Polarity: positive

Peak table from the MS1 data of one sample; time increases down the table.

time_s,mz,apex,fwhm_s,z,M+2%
318,515.121,2.1e1,3,-,-
318,787.192,1.0e1,5,-,-
318,331.081,6.5e1,4,-,-
318,829.185,6.4e1,6,-,-
318,830.200,2.3e1,6,-,-
318,497.116,2.1e1,3,-,-
318,546.041,1.5e1,3,-,-
319,605.060,1.0e1,5,-,-
319,111.980,2.3e1,10,-,-
319,465.133,1.2e1,4,-,-
320,508.117,3.0e1,5,-,-
320,112.956,1.6e1,2,-,-
320,141.959,4.9e1,29,-,-
320,351.076,2.8e1,3,-,-
320,110.019,1.6e1,3,-,-
320,845.201,1.2e1,4,-,-
321,159.961,1.3e1,4,-,-
321,156.974,1.1e1,4,-,-
321,186.957,3.7e1,4,-,-
323,112.016,2.6e1,33,-,-
323,115.964,2.0e1,8,-,-
323,114.970,1.5e1,7,-,-
325,241.883,1.3e1,9,-,-
325,130.003,1.1e1,2,-,-
326,110.018,1.9e1,5,-,-
327,158.004,1.8e1,7,-,-
327,117.953,1.0e1,5,-,-
328,100.507,1.5e1,4,-,-
328,741.210,1.0e1,6,-,-
328,186.959,4.7e1,7,-,-
328,659.192,3.1e1,5,1,-
328,509.152,1.1e1,5,-,-
329,159.956,1.6e1,4,-,-
329,156.964,1.1e1,7,-,-
329,175.146,1.8e1,2,-,-
330,111.983,2.6e1,7,-,-
330,154.996,1.3e1,7,-,-
331,115.965,2.4e1,10,-,-
331,771.210,1.9e1,4,-,-
331,332.085,1.1e1,3,-,-
332,171.993,1.5e1,5,-,-
333,671.187,2.0e1,3,-,-
333,801.220,3.6e1,6,-,-
333,100.508,1.7e1,9,-,-
333,112.956,1.4e1,11,-,-
334,159.963,1.5e1,8,-,-
334,145.926,1.3e1,6,-,-
334,130.967,7.1e1,35,-,-
336,186.958,4.1e1,5,-,-
336,114.970,1.6e1,7,-,-
336,110.016,1.6e1,6,-,-
337,171.996,1.6e1,3,-,-
338,112.961,1.5e1,5,-,-
338,112.017,2.7e1,4,-,-
339,130.965,6.5e1,6,-,-
339,720.214,2.3e1,3,-,-
341,803.233,2.9e1,5,-,-
341,186.958,4.9e1,11,-,-
341,567.164,3.7e1,4,-,-
341,117.936,1.4e1,5,-,-
341,100.509,1.3e1,3,-,-
343,711.194,2.1e1,5,-,-
343,114.969,1.9e1,4,-,-
344,579.120,1.8e1,3,-,-
344,145.933,1.7e1,6,-,-
344,112.962,1.7e1,6,-,-
345,772.205,1.7e1,3,-,-
345,149.955,1.4e1,4,-,-
346,229.137,1.8e1,5,-,-
346,213.148,3.9e1,3,-,-
346,100.507,1.8e1,11,-,-
347,141.960,5.5e1,15,-,-
347,171.993,1.4e1,5,-,-
347,110.019,1.9e1,20,-,-
347,159.960,1.4e1,6,-,-
348,158.002,1.4e1,5,-,-
348,114.077,1.1e1,4,-,-
349,114.971,1.5e1,4,-,-
349,666.219,1.3e1,3,-,-
350,112.014,3.0e1,9,1,-
350,149.950,1.0e1,7,-,-
351,227.021,1.3e1,4,-,-
351,145.928,1.5e1,7,-,-
353,117.959,1.7e1,2,-,-
353,241.879,1.1e1,4,-,-
354,171.147,1.3e1,3,-,-
354,237.956,4.9e1,3,-,-
354,139.037,3.4e1,4,-,-
354,111.516,1.0e1,6,-,-
355,232.978,1.5e1,3,-,-
356,169.981,1.6e1,6,-,-
356,112.960,1.8e1,8,-,-
356,139.987,1.7e1,7,-,-
357,158.002,1.9e1,4,-,-
357,128.952,7.0e1,83,-,-
357,114.969,1.5e1,9,-,-
357,117.933,1.2e1,3,-,-
358,687.194,1.2e1,4,-,-
358,111.520,1.0e1,7,-,-
361,111.983,3.6e1,31,-,-
